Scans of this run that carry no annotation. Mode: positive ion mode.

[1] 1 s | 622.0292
m/z | RelativeIntensity
622.029 | 1.000
558.017 | 0.044
541.008 | 0.012
540.006 | 0.121
477.989 | 0.046
475.995 | 0.023
455.987 | 0.024
415.973 | 0.015
413.977 | 0.018
393.970 | 0.024

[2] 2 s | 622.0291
m/z | RelativeIntensity
622.029 | 1.000
558.017 | 0.040
541.007 | 0.013
540.007 | 0.118
477.990 | 0.044
475.993 | 0.027
455.988 | 0.021
415.972 | 0.014
413.976 | 0.015
393.971 | 0.026

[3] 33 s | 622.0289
m/z | RelativeIntensity
622.029 | 1.000
558.016 | 0.040
541.008 | 0.015
540.007 | 0.123
477.989 | 0.044
475.992 | 0.027
455.988 | 0.025
415.972 | 0.017
413.975 | 0.018
393.971 | 0.023

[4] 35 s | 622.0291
m/z | RelativeIntensity
622.029 | 1.000
558.016 | 0.044
541.009 | 0.016
540.006 | 0.118
477.989 | 0.042
475.993 | 0.028
455.988 | 0.021
415.972 | 0.017
413.977 | 0.016
393.970 | 0.023

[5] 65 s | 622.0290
m/z | RelativeIntensity
622.029 | 1.000
558.017 | 0.041
541.007 | 0.014
540.005 | 0.115
477.989 | 0.045
475.993 | 0.026
455.989 | 0.024
415.972 | 0.015
413.977 | 0.017
393.970 | 0.026

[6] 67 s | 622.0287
m/z | RelativeIntensity
622.029 | 1.000
558.016 | 0.039
541.009 | 0.016
540.006 | 0.120
477.989 | 0.049
475.994 | 0.030
455.987 | 0.021
415.972 | 0.019
413.977 | 0.016
393.971 | 0.024

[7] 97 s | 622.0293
m/z | RelativeIntensity
622.029 | 1.000
558.017 | 0.045
541.010 | 0.014
540.006 | 0.124
477.989 | 0.045
475.993 | 0.029
455.988 | 0.023
415.973 | 0.018
413.976 | 0.018
393.971 | 0.025

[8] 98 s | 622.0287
m/z | RelativeIntensity
622.029 | 1.000
558.016 | 0.044
541.008 | 0.014
540.005 | 0.121
477.991 | 0.050
475.994 | 0.027
455.987 | 0.022
415.971 | 0.018
413.977 | 0.019
393.971 | 0.026

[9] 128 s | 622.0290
m/z | RelativeIntensity
622.029 | 1.000
558.017 | 0.043
540.005 | 0.121
477.989 | 0.048
475.993 | 0.027
455.987 | 0.024
415.971 | 0.020
413.975 | 0.015
393.971 | 0.027
331.953 | 0.014

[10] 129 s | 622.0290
m/z | RelativeIntensity
622.029 | 1.000
558.017 | 0.045
541.009 | 0.016
540.006 | 0.125
477.989 | 0.048
475.995 | 0.028
455.988 | 0.022
415.972 | 0.018
413.976 | 0.020
393.971 | 0.027

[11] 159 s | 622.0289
m/z | RelativeIntensity
622.029 | 1.000
558.016 | 0.041
541.009 | 0.013
540.006 | 0.121
477.990 | 0.048
475.994 | 0.028
455.986 | 0.021
415.973 | 0.017
413.975 | 0.017
393.970 | 0.027

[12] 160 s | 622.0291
m/z | RelativeIntensity
622.029 | 1.000
558.016 | 0.044
541.009 | 0.015
540.006 | 0.127
477.989 | 0.044
475.993 | 0.026
455.988 | 0.024
415.974 | 0.018
413.977 | 0.017
393.970 | 0.027

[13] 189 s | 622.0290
m/z | RelativeIntensity
622.029 | 1.000
558.017 | 0.048
541.009 | 0.017
540.006 | 0.121
477.990 | 0.048
475.995 | 0.025
455.987 | 0.025
415.973 | 0.019
413.976 | 0.018
393.970 | 0.026

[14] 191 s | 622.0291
m/z | RelativeIntensity
622.029 | 1.000
558.016 | 0.040
541.009 | 0.013
540.006 | 0.108
477.989 | 0.045
475.993 | 0.025
455.988 | 0.022
415.973 | 0.015
413.979 | 0.016
393.971 | 0.024

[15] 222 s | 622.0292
m/z | RelativeIntensity
622.029 | 1.000
558.018 | 0.042
541.009 | 0.014
540.006 | 0.114
477.989 | 0.049
475.994 | 0.028
455.988 | 0.023
415.972 | 0.015
413.976 | 0.019
393.970 | 0.023

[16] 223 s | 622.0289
m/z | RelativeIntensity
622.029 | 1.000
558.016 | 0.045
541.009 | 0.014
540.006 | 0.114
477.989 | 0.051
475.992 | 0.027
455.987 | 0.023
415.973 | 0.017
413.978 | 0.017
393.970 | 0.024

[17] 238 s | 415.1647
m/z | RelativeIntensity
415.167 | 0.076
263.078 | 0.594
246.073 | 0.119
245.070 | 1.000
227.058 | 0.347
217.085 | 0.061
209.047 | 0.079
205.082 | 0.078
171.031 | 0.050

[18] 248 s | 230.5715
m/z | RelativeIntensity
215.023 | 1.000
198.016 | 0.088
197.012 | 0.779
184.004 | 0.168
179.002 | 0.556
165.994 | 0.121
160.991 | 0.264
149.059 | 0.332
106.037 | 0.082
105.034 | 0.822

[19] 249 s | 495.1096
m/z | RelativeIntensity
305.026 | 0.153
303.030 | 0.480
285.064 | 1.000
285.021 | 0.134
267.054 | 0.791
249.042 | 0.139
215.022 | 0.511
197.012 | 0.375
179.001 | 0.226
160.991 | 0.128

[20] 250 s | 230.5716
m/z | RelativeIntensity
216.026 | 0.100
215.022 | 1.000
198.015 | 0.101
197.012 | 0.788
184.005 | 0.191
179.001 | 0.511
165.993 | 0.151
160.992 | 0.284
149.059 | 0.255
105.034 | 0.756

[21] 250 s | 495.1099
m/z | RelativeIntensity
305.029 | 0.151
303.031 | 0.473
286.069 | 0.132
285.064 | 1.000
285.021 | 0.120
267.054 | 0.785
249.043 | 0.188
215.022 | 0.542
197.012 | 0.509
179.002 | 0.254

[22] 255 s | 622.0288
m/z | RelativeIntensity
622.029 | 1.000
558.017 | 0.044
541.009 | 0.017
540.006 | 0.125
477.989 | 0.050
475.993 | 0.030
455.986 | 0.024
415.971 | 0.018
413.977 | 0.019
393.971 | 0.028

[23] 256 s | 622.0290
m/z | RelativeIntensity
622.029 | 1.000
558.016 | 0.043
541.008 | 0.015
540.006 | 0.122
477.990 | 0.048
475.993 | 0.025
455.988 | 0.022
415.971 | 0.016
413.976 | 0.017
393.970 | 0.023

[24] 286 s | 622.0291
m/z | RelativeIntensity
622.029 | 1.000
558.018 | 0.042
541.007 | 0.017
540.006 | 0.120
477.989 | 0.043
475.994 | 0.023
455.988 | 0.024
415.973 | 0.014
413.977 | 0.015
393.971 | 0.023

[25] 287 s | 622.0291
m/z | RelativeIntensity
622.029 | 1.000
558.016 | 0.047
541.009 | 0.015
540.006 | 0.121
477.989 | 0.047
475.993 | 0.030
455.987 | 0.025
413.977 | 0.018
393.972 | 0.026
331.954 | 0.015

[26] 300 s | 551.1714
m/z | RelativeIntensity
333.059 | 0.350
332.062 | 0.148
331.061 | 0.904
314.101 | 0.163
313.095 | 1.000
313.051 | 0.221
295.085 | 0.790
215.022 | 0.514
197.011 | 0.515
179.000 | 0.214

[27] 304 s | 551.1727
m/z | RelativeIntensity
333.059 | 0.252
332.065 | 0.183
331.061 | 0.976
313.096 | 1.000
313.052 | 0.176
295.085 | 0.946
277.074 | 0.190
215.023 | 0.661
197.012 | 0.499
179.001 | 0.309

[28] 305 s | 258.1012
m/z | RelativeIntensity
233.035 | 0.053
216.031 | 0.073
215.022 | 1.000
197.011 | 0.899
184.002 | 0.145
179.001 | 0.588
165.991 | 0.070
163.074 | 0.190
160.990 | 0.174
105.033 | 0.535

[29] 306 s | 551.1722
m/z | RelativeIntensity
333.058 | 0.263
331.064 | 0.980
314.099 | 0.195
313.096 | 1.000
313.048 | 0.202
295.086 | 0.981
277.074 | 0.224
215.022 | 0.580
197.013 | 0.500
179.003 | 0.268

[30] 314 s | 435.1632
m/z | RelativeIntensity
435.163 | 1.000
377.158 | 0.048
235.130 | 0.102
175.111 | 0.049
133.100 | 0.032

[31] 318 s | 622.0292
m/z | RelativeIntensity
622.029 | 1.000
558.016 | 0.045
540.006 | 0.116
477.989 | 0.047
475.993 | 0.028
455.987 | 0.023
415.973 | 0.017
413.976 | 0.018
393.970 | 0.025
331.954 | 0.015

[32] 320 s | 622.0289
m/z | RelativeIntensity
622.029 | 1.000
558.016 | 0.043
541.008 | 0.015
540.006 | 0.118
477.989 | 0.051
475.993 | 0.027
455.987 | 0.026
415.972 | 0.018
413.977 | 0.018
393.971 | 0.025

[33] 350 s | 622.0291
m/z | RelativeIntensity
622.029 | 1.000
558.017 | 0.046
541.008 | 0.016
540.005 | 0.122
477.989 | 0.044
475.993 | 0.023
455.987 | 0.025
415.973 | 0.017
413.977 | 0.018
393.970 | 0.028

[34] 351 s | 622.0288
m/z | RelativeIntensity
622.029 | 1.000
558.016 | 0.043
541.007 | 0.014
540.006 | 0.115
477.990 | 0.050
475.992 | 0.029
455.988 | 0.024
415.972 | 0.016
413.979 | 0.016
393.971 | 0.026

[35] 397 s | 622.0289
m/z | RelativeIntensity
622.029 | 1.000
526.177 | 0.026
525.173 | 0.094
440.276 | 0.021
360.012 | 0.019
353.099 | 0.096
338.108 | 0.105
337.104 | 0.521
301.177 | 0.031
149.059 | 0.140

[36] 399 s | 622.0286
m/z | RelativeIntensity
622.029 | 1.000
558.017 | 0.046
540.005 | 0.121
477.990 | 0.047
475.992 | 0.032
455.987 | 0.024
415.973 | 0.019
413.975 | 0.017
393.970 | 0.024
331.952 | 0.015

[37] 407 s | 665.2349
m/z | RelativeIntensity
353.128 | 0.048
352.123 | 0.184
351.121 | 1.000
338.112 | 0.080
337.103 | 0.418

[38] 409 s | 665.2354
m/z | RelativeIntensity
352.126 | 0.216
351.120 | 1.000
338.108 | 0.113
337.105 | 0.904

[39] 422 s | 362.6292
m/z | RelativeIntensity
215.022 | 0.184
197.011 | 0.121
179.000 | 0.108
164.077 | 0.050
163.075 | 0.447
160.989 | 0.040
106.037 | 0.087
105.033 | 1.000

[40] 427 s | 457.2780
m/z | RelativeIntensity
457.276 | 1.000
455.192 | 0.049
454.191 | 0.155
149.057 | 0.044

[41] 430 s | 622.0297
m/z | RelativeIntensity
622.030 | 1.000
558.018 | 0.044
541.009 | 0.016
540.006 | 0.120
477.991 | 0.043
475.994 | 0.029
455.988 | 0.024
415.972 | 0.017
413.975 | 0.017
393.972 | 0.023

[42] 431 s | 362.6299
m/z | RelativeIntensity
243.097 | 0.037
215.022 | 0.268
197.013 | 0.244
179.002 | 0.141
164.078 | 0.080
163.075 | 0.599
160.991 | 0.065
106.037 | 0.078
105.033 | 1.000

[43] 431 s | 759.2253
m/z | RelativeIntensity
437.087 | 0.307
436.091 | 0.238
435.089 | 1.000
419.077 | 0.082
418.082 | 0.056
417.078 | 0.265
400.114 | 0.079
399.112 | 0.327
381.102 | 0.096
163.076 | 0.107

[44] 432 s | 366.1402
m/z | RelativeIntensity
366.140 | 1.000
253.016 | 0.029
244.105 | 0.037
243.098 | 0.141
212.983 | 0.017
163.076 | 0.187
106.036 | 0.036
105.034 | 0.430

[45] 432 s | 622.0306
m/z | RelativeIntensity
622.030 | 1.000
558.018 | 0.039
541.009 | 0.016
540.007 | 0.113
477.990 | 0.045
475.995 | 0.020
455.987 | 0.020
415.973 | 0.014
413.976 | 0.014
393.972 | 0.022

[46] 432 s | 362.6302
m/z | RelativeIntensity
243.098 | 0.043
216.025 | 0.030
215.023 | 0.279
197.012 | 0.268
179.002 | 0.146
164.079 | 0.063
163.076 | 0.553
160.991 | 0.071
106.037 | 0.078
105.034 | 1.000

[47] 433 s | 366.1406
m/z | RelativeIntensity
366.140 | 1.000
253.016 | 0.043
244.105 | 0.035
243.101 | 0.216
212.983 | 0.021
163.075 | 0.174
106.036 | 0.033
105.034 | 0.641

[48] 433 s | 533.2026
m/z | RelativeIntensity
521.151 | 0.250
504.143 | 0.323
503.140 | 1.000
399.113 | 0.625
381.103 | 0.206
362.129 | 0.684
301.110 | 0.301
215.023 | 0.178
163.076 | 0.976
105.034 | 0.865

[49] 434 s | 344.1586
m/z | RelativeIntensity
164.079 | 0.116
163.075 | 0.898
106.037 | 0.093
105.034 | 1.000

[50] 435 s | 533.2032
m/z | RelativeIntensity
521.149 | 0.260
504.143 | 0.300
503.140 | 1.000
400.116 | 0.138
399.114 | 0.608
381.102 | 0.170
362.129 | 0.749
301.110 | 0.316
163.075 | 0.851
105.034 | 0.761

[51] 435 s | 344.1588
m/z | RelativeIntensity
164.079 | 0.116
163.076 | 0.921
106.037 | 0.090
105.034 | 1.000

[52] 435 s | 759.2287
m/z | RelativeIntensity
437.089 | 0.299
436.093 | 0.275
435.089 | 1.000
421.233 | 0.138
419.078 | 0.059
417.081 | 0.193
400.116 | 0.097
399.113 | 0.412
381.103 | 0.122
163.075 | 0.080

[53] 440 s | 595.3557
m/z | RelativeIntensity
595.351 | 1.000
593.680 | 0.251
593.345 | 0.275
451.234 | 0.034
407.210 | 0.045
247.208 | 0.043
177.113 | 0.050
133.086 | 0.050
121.066 | 0.043
89.059 | 0.031

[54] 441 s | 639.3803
m/z | RelativeIntensity
639.381 | 1.000
637.703 | 0.137
637.370 | 0.168
630.361 | 0.051
365.138 | 0.099
356.221 | 0.041
343.225 | 0.082
338.211 | 0.127
337.206 | 0.127
177.111 | 0.050

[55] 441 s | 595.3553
m/z | RelativeIntensity
595.352 | 1.000
593.681 | 0.190
593.346 | 0.220
495.259 | 0.039
451.235 | 0.049
407.205 | 0.033
247.207 | 0.028
177.113 | 0.030
133.086 | 0.069
121.064 | 0.039

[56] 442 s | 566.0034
m/z | RelativeIntensity
566.001 | 1.000
564.330 | 0.272
563.994 | 0.431
563.407 | 0.049
451.231 | 0.045
407.208 | 0.044
247.206 | 0.075
207.056 | 0.045
177.112 | 0.056
133.086 | 0.056

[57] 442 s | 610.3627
m/z | RelativeIntensity
610.362 | 1.000
608.349 | 0.194
608.018 | 0.202
607.439 | 0.159
536.984 | 0.055
277.095 | 0.058
275.156 | 0.080
251.081 | 0.052
121.064 | 0.055
89.059 | 0.076

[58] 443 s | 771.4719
m/z | RelativeIntensity
771.467 | 1.000
769.475 | 0.021
768.963 | 0.033
768.454 | 0.026
291.236 | 0.016
247.208 | 0.025
188.104 | 0.013
177.116 | 0.023
133.086 | 0.065
89.059 | 0.018

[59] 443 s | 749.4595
m/z | RelativeIntensity
749.454 | 1.000
747.456 | 0.017
746.944 | 0.031
746.439 | 0.048
291.235 | 0.027
247.208 | 0.029
177.115 | 0.028
133.086 | 0.033
124.081 | 0.017
89.062 | 0.018

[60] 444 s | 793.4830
m/z | RelativeIntensity
793.480 | 1.000
790.988 | 0.030
691.888 | 0.022
607.566 | 0.036
606.560 | 0.204
605.556 | 0.356
339.289 | 0.024
291.234 | 0.024
247.209 | 0.023
133.084 | 0.043

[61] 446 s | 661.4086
m/z | RelativeIntensity
661.402 | 1.000
658.893 | 0.033
658.391 | 0.057
451.233 | 0.014
291.233 | 0.022
261.112 | 0.023
247.209 | 0.025
133.086 | 0.038
121.065 | 0.016
89.061 | 0.018

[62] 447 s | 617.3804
m/z | RelativeIntensity
617.375 | 1.000
614.871 | 0.040
614.369 | 0.059
558.021 | 0.062
540.012 | 0.174
477.992 | 0.064
475.998 | 0.041
455.991 | 0.028
393.973 | 0.039
133.086 | 0.031

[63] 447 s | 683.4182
m/z | RelativeIntensity
683.417 | 1.000
681.409 | 0.029
680.911 | 0.043
680.403 | 0.054
366.146 | 0.029
341.272 | 0.024
291.231 | 0.020
247.207 | 0.019
133.089 | 0.043
89.060 | 0.020

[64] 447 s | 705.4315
m/z | RelativeIntensity
705.429 | 1.000
702.927 | 0.066
605.557 | 0.042
366.142 | 0.052
365.143 | 0.156
291.232 | 0.044
247.205 | 0.038
177.117 | 0.021
166.094 | 0.023
133.086 | 0.049

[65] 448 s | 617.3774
m/z | RelativeIntensity
617.375 | 1.000
614.370 | 0.073
558.021 | 0.143
540.010 | 0.421
477.994 | 0.206
475.997 | 0.118
455.991 | 0.085
415.976 | 0.057
413.981 | 0.073
393.973 | 0.079

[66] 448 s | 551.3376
m/z | RelativeIntensity
551.337 | 1.000
549.326 | 0.052
548.826 | 0.076
548.329 | 0.084
247.206 | 0.033
165.091 | 0.020
133.087 | 0.041
124.082 | 0.031
121.064 | 0.024
89.062 | 0.015

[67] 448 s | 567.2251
m/z | RelativeIntensity
567.226 | 1.000
564.399 | 0.011
564.362 | 0.012
446.190 | 0.039
445.189 | 0.145
348.119 | 0.040
347.114 | 0.155
347.074 | 0.009
251.082 | 0.009
233.080 | 0.022

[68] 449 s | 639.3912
m/z | RelativeIntensity
639.390 | 1.000
637.384 | 0.024
636.877 | 0.062
636.377 | 0.057
541.271 | 0.019
365.147 | 0.020
247.206 | 0.023
133.087 | 0.046
124.080 | 0.025
121.066 | 0.048

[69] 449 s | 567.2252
m/z | RelativeIntensity
567.225 | 1.000
446.191 | 0.052
445.187 | 0.150
348.117 | 0.042
347.114 | 0.198
233.082 | 0.025

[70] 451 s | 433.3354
m/z | RelativeIntensity
433.335 | 0.075
430.325 | 0.120
415.325 | 0.159
357.279 | 0.074
274.228 | 0.168
273.223 | 0.830
256.216 | 0.199
255.212 | 1.000
161.134 | 0.147
147.118 | 0.165

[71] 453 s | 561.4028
m/z | RelativeIntensity
561.404 | 1.000
89.060 | 0.020

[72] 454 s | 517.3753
m/z | RelativeIntensity
517.376 | 1.000
515.375 | 0.047
371.217 | 0.022

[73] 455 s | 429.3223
m/z | RelativeIntensity
429.323 | 1.000
369.176 | 0.028
324.327 | 0.068
277.098 | 0.028

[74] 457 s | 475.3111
m/z | RelativeIntensity
475.312 | 0.698
473.349 | 1.000
472.804 | 0.115
472.303 | 0.097
375.245 | 0.057
357.235 | 0.094
340.227 | 0.057
339.225 | 0.098
251.083 | 0.050
165.089 | 0.043

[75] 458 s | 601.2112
m/z | RelativeIntensity
601.210 | 1.000
480.172 | 0.023
479.171 | 0.085
382.102 | 0.069
381.098 | 0.274
283.265 | 0.051
265.254 | 0.048
247.245 | 0.024
234.083 | 0.037
233.080 | 0.210

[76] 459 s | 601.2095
m/z | RelativeIntensity
601.210 | 1.000
481.179 | 0.009
480.176 | 0.048
479.171 | 0.155
421.127 | 0.013
382.100 | 0.050
381.098 | 0.203
261.109 | 0.016
234.084 | 0.018
233.080 | 0.177

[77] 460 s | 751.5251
m/z | RelativeIntensity
751.525 | 1.000
749.450 | 0.011
748.581 | 0.005
423.203 | 0.028
355.286 | 0.006
351.253 | 0.007

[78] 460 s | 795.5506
m/z | RelativeIntensity
795.551 | 1.000
731.954 | 0.007
729.940 | 0.014
607.561 | 0.034
606.559 | 0.023
266.259 | 0.008

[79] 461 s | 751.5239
m/z | RelativeIntensity
751.524 | 1.000
749.444 | 0.007
435.180 | 0.006

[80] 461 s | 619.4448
m/z | RelativeIntensity
619.445 | 1.000
558.020 | 0.141
540.010 | 0.386
477.992 | 0.138
475.998 | 0.095
455.992 | 0.059
415.975 | 0.050
413.980 | 0.054
393.973 | 0.078
331.957 | 0.041

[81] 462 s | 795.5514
m/z | RelativeIntensity
795.551 | 1.000
729.945 | 0.011
607.562 | 0.033
606.559 | 0.035
342.311 | 0.006

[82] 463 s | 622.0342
m/z | RelativeIntensity
622.034 | 1.000
620.447 | 0.138
619.444 | 0.344
558.021 | 0.045
540.010 | 0.118
477.993 | 0.053
475.996 | 0.027
455.991 | 0.023
415.976 | 0.019
393.973 | 0.027

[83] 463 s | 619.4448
m/z | RelativeIntensity
619.444 | 1.000
558.022 | 0.093
540.011 | 0.254
477.992 | 0.100
475.996 | 0.067
455.991 | 0.042
415.975 | 0.035
413.979 | 0.033
393.975 | 0.054
331.957 | 0.029

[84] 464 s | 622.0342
m/z | RelativeIntensity
622.034 | 1.000
620.448 | 0.156
619.445 | 0.386
558.022 | 0.041
541.011 | 0.017
540.010 | 0.120
477.993 | 0.047
475.998 | 0.028
455.991 | 0.026
393.973 | 0.025

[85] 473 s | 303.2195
m/z | RelativeIntensity
145.088 | 0.206
99.009 | 0.065
89.024 | 1.000
71.014 | 0.232

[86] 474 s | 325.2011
m/z | RelativeIntensity
325.201 | 1.000
269.139 | 0.126

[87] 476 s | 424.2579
m/z | RelativeIntensity
237.054 | 0.035
199.002 | 0.123
181.994 | 0.045
180.991 | 1.000
162.980 | 0.384
152.995 | 0.595
134.985 | 0.181

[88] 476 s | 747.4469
m/z | RelativeIntensity
447.241 | 0.109
446.240 | 0.540
445.236 | 1.000
390.177 | 0.037
389.173 | 0.095
315.097 | 0.049

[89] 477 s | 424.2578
m/z | RelativeIntensity
237.054 | 0.040
199.002 | 0.151
181.997 | 0.042
180.991 | 1.000
162.980 | 0.468
152.996 | 0.750
134.985 | 0.174

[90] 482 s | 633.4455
m/z | RelativeIntensity
633.449 | 1.000
631.429 | 0.053
630.427 | 0.015

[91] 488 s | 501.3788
m/z | RelativeIntensity
501.379 | 1.000
499.377 | 0.156
499.281 | 0.095
498.368 | 0.051
498.281 | 0.287
443.223 | 0.038
442.212 | 0.040

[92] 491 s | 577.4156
m/z | RelativeIntensity
575.416 | 0.106
415.359 | 0.042
398.354 | 0.358
397.349 | 1.000
303.185 | 0.079
107.051 | 0.031

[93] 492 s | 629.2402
m/z | RelativeIntensity
629.240 | 1.000
508.201 | 0.057
507.202 | 0.133
411.132 | 0.029
410.131 | 0.091
409.129 | 0.330
287.090 | 0.052
262.116 | 0.063
261.110 | 0.360
189.018 | 0.050

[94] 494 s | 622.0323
m/z | RelativeIntensity
622.033 | 1.000
558.021 | 0.044
541.010 | 0.012
540.009 | 0.128
477.993 | 0.049
475.997 | 0.028
455.992 | 0.021
415.975 | 0.014
413.979 | 0.018
393.973 | 0.025

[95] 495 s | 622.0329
m/z | RelativeIntensity
622.033 | 1.000
558.021 | 0.041
541.013 | 0.014
540.009 | 0.115
477.993 | 0.049
475.997 | 0.032
455.990 | 0.027
415.973 | 0.016
413.981 | 0.019
393.973 | 0.029

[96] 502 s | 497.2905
m/z | RelativeIntensity
497.291 | 1.000
495.345 | 0.044
495.298 | 0.093
168.040 | 0.044

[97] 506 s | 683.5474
m/z | RelativeIntensity
681.585 | 0.060
681.461 | 0.166
497.383 | 0.053
412.370 | 0.044
411.369 | 0.058
354.270 | 0.176
353.268 | 1.000

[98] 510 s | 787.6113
m/z | RelativeIntensity
606.555 | 0.307
605.555 | 1.000
603.538 | 0.049
406.303 | 0.179
405.300 | 0.713
352.289 | 0.104
341.302 | 0.045
339.292 | 0.044
265.253 | 0.056
184.074 | 0.079

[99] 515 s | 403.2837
m/z | RelativeIntensity
403.285 | 1.000
343.256 | 0.049
311.296 | 0.187
115.966 | 0.050

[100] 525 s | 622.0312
m/z | RelativeIntensity
622.031 | 1.000
558.019 | 0.045
541.008 | 0.015
540.008 | 0.118
477.991 | 0.042
475.997 | 0.025
455.991 | 0.023
415.974 | 0.018
413.978 | 0.017
393.970 | 0.024

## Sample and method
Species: Homo sapiens
Acquired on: maXis
Preparation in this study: Standard methanol extraction of feces; C18 reversed-phase UHPLC; Bruker maXis Impact Q-TOF, positive mode LC-MS/MS.
Study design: Untargeted LC-MS/MS metabolomics of human fecal samples extracted with methanol.
Run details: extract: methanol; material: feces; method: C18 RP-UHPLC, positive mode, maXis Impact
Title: DDW fecal samples
